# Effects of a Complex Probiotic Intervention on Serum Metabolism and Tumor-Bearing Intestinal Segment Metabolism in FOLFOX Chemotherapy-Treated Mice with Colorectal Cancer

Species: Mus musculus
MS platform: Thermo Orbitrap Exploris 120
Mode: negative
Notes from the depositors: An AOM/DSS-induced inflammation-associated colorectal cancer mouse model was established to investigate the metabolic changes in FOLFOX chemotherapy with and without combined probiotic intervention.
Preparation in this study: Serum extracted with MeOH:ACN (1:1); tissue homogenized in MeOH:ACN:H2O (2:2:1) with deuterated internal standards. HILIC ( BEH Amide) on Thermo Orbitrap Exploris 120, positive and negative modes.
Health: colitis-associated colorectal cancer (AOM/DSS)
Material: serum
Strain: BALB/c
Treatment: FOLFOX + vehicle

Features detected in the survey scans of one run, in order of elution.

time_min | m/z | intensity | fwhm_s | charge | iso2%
2.34 | 500.956 | 1.4e5 | 2 | - | -
2.34 | 510.091 | 1.2e5 | 3 | - | -
2.34 | 331.948 | 1.1e5 | 4 | - | -
2.34 | 248.092 | 1.1e5 | 25 | 1 | -
2.34 | 205.028 | 1.1e5 | 10 | - | -
2.34 | 276.077 | 9.5e4 | 10 | - | -
2.34 | 522.938 | 9.4e4 | 3 | - | -
2.34 | 410.200 | 8.2e4 | 4 | - | -
2.34 | 151.039 | 8.1e4 | 4 | - | -
2.34 | 267.159 | 7.7e4 | 6 | - | -
2.34 | 438.907 | 7.5e4 | 4 | - | -
2.34 | 369.903 | 6.7e4 | 4 | - | -
2.34 | 326.910 | 6.0e4 | 5 | - | -
2.34 | 194.045 | 4.8e4 | 4 | - | -
2.34 | 298.962 | 4.7e4 | 5 | - | -
2.34 | 422.933 | 4.6e4 | 3 | - | -
2.34 | 226.986 | 4.2e4 | 13 | - | -
2.34 | 175.035 | 3.8e4 | 7 | - | -
2.34 | 310.936 | 3.6e4 | 3 | - | -
2.34 | 539.858 | 3.1e4 | 4 | - | -
2.34 | 224.962 | 2.9e4 | 3 | - | -
2.34 | 250.144 | 2.9e4 | 34 | - | -
2.34 | 357.134 | 2.8e4 | 3 | - | -
2.36 | 98.024 | 7.2e5 | 9 | - | -
2.36 | 454.881 | 5.8e4 | 5 | - | -
2.36 | 274.104 | 5.4e4 | 16 | - | -
2.36 | 283.029 | 5.0e4 | 11 | - | -
2.36 | 617.271 | 4.5e4 | 3 | - | -
2.36 | 345.137 | 3.7e4 | 3 | - | -
2.37 | 141.016 | 1.5e6 | 5 | - | -
2.37 | 269.175 | 3.0e5 | 5 | 1 | -
2.37 | 686.329 | 8.5e4 | 3 | - | -
2.37 | 815.626 | 7.3e4 | 3 | - | -
2.37 | 227.103 | 6.5e4 | 5 | - | -
2.37 | 223.170 | 4.6e4 | 5 | - | -
2.38 | 432.184 | 1.2e5 | 3 | 1 | -
2.38 | 521.238 | 1.0e5 | 3 | - | -
2.38 | 388.194 | 9.5e4 | 4 | - | -
2.38 | 412.215 | 7.2e4 | 3 | - | -
2.38 | 662.330 | 6.1e4 | 3 | - | -
2.38 | 530.278 | 5.3e4 | 3 | - | -
2.40 | 257.175 | 2.1e5 | 7 | 1 | -
2.40 | 367.104 | 5.1e4 | 8 | - | -
2.40 | 295.154 | 3.9e4 | 9 | - | -
2.40 | 642.360 | 3.8e4 | 5 | - | -
2.41 | 283.077 | 1.3e6 | 6 | 1 | 2
2.41 | 256.058 | 3.8e5 | 5 | 1 | 31
2.41 | 186.077 | 8.5e4 | 4 | - | -
2.41 | 364.212 | 4.8e4 | 3 | - | -
2.42 | 215.032 | 5.9e5 | 9 | 1 | 34
2.42 | 188.082 | 5.2e5 | 4 | 1 | -
2.42 | 242.051 | 4.8e5 | 9 | 1 | -
2.42 | 136.863 | 7.2e4 | 21 | - | -
2.42 | 251.078 | 5.7e4 | 5 | - | -
2.42 | 638.330 | 3.9e4 | 5 | - | -
2.43 | 285.093 | 2.9e5 | 4 | 1 | -
2.43 | 386.200 | 1.9e5 | 3 | 1 | -
2.43 | 690.289 | 1.1e5 | 2 | - | -
2.43 | 258.074 | 1.0e5 | 4 | - | -
2.43 | 222.098 | 8.0e4 | 4 | - | -
2.43 | 175.097 | 5.8e4 | 4 | - | -
2.43 | 986.558 | 5.5e4 | 3 | - | -
2.43 | 531.277 | 5.4e4 | 4 | - | -
2.43 | 273.090 | 4.3e4 | 4 | - | -
2.43 | 144.103 | 4.3e4 | 4 | - | -
2.43 | 614.330 | 4.2e4 | 4 | - | -
2.43 | 309.170 | 3.3e4 | 4 | - | -
2.44 | 525.033 | 9.2e4 | 4 | - | -
2.44 | 308.077 | 7.3e4 | 4 | - | -
2.44 | 236.078 | 6.4e4 | 5 | - | -
2.44 | 663.229 | 4.1e4 | 3 | - | -
2.44 | 299.073 | 4.0e4 | 6 | - | -
2.44 | 327.071 | 3.5e4 | 8 | - | -
2.44 | 391.059 | 2.9e4 | 5 | - | -
2.46 | 141.016 | 1.5e6 | 5 | - | -
2.46 | 130.051 | 5.9e5 | 3 | - | -
2.46 | 384.184 | 4.1e5 | 3 | 1 | -
2.46 | 253.092 | 3.4e5 | 4 | 1 | -
2.46 | 643.287 | 2.3e5 | 2 | - | -
2.46 | 193.071 | 1.9e5 | 4 | - | -
2.46 | 88.040 | 1.2e5 | 4 | - | -
2.46 | 261.087 | 1.1e5 | 3 | - | -
2.46 | 147.066 | 5.2e4 | 9 | - | -
2.46 | 238.020 | 4.4e4 | 4 | - | -
2.46 | 291.089 | 3.5e4 | 5 | - | -
2.46 | 255.246 | 3.5e4 | 7 | - | -
2.46 | 412.182 | 3.3e4 | 13 | - | -
2.47 | 537.233 | 8.0e5 | 3 | 1 | 9
2.47 | 599.319 | 3.6e5 | 2 | - | -
2.47 | 336.071 | 1.3e5 | 3 | - | -
2.47 | 202.108 | 8.7e4 | 3 | - | -
2.47 | 229.048 | 3.6e4 | 4 | - | -
2.48 | 166.036 | 6.1e4 | 4 | - | -
2.49 | 595.287 | 8.6e5 | 2 | - | -
2.49 | 261.007 | 6.6e5 | 5 | 1 | 5
2.49 | 429.082 | 1.8e5 | 3 | - | -
2.49 | 515.240 | 5.7e4 | 5 | - | -
2.49 | 383.940 | 4.0e4 | 3 | - | -
2.49 | 282.988 | 3.4e4 | 3 | - | -
2.49 | 447.092 | 3.2e4 | 3 | - | -
